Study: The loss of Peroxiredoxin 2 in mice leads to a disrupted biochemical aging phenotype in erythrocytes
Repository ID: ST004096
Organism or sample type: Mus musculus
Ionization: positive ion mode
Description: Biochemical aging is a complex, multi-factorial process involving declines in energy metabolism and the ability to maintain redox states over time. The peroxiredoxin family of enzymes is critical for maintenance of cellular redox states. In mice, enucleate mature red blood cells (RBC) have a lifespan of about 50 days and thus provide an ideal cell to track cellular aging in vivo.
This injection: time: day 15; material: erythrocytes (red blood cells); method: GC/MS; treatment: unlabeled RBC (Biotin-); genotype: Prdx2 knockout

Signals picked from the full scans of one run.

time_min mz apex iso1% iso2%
6.06 193.2 7.8e4 - -
6.07 237.1 7.0e4 - -
6.07 68.5 7.1e4 - -
6.09 146.0 1.0e5 - -
6.09 281.2 1.1e5 - -
6.13 205.9 6.6e4 - -
6.13 100.3 1.0e5 - -
6.14 114.1 1.4e5 - -
6.14 128.2 1.3e5 - -
6.14 169.5 1.1e5 - -
6.14 96.2 8.5e4 - -
6.14 143.2 8.2e4 - -
6.14 52.2 6.2e4 - -
6.15 201.3 1.2e5 - -
6.16 200.8 9.1e4 - -
6.18 83.9 6.1e4 - -
6.19 291.7 2.9e5 - -
6.19 279.1 1.5e5 - -
6.19 88.1 1.3e5 - -
6.19 129.7 1.0e5 - -
6.19 214.4 7.8e4 - -
6.19 98.3 7.4e4 - -
6.19 197.1 2.6e5 13 -
6.19 290.2 2.6e5 - -
6.19 176.1 2.5e5 - -
6.19 114.0 2.1e5 - -
6.19 280.3 1.9e5 - -
6.19 287.1 1.7e5 - -
6.19 239.1 1.7e5 - -
6.19 187.4 1.6e5 - -
6.19 101.1 1.6e5 - -
6.19 288.1 1.5e5 - -
6.19 152.0 1.3e5 - -
6.19 96.1 1.2e5 - -
6.19 289.6 1.2e5 - -
6.19 143.1 1.1e5 - -
6.19 113.2 1.1e5 - -
6.19 306.8 1.1e5 - -
6.19 186.7 1.1e5 - -
6.19 252.0 1.1e5 - -
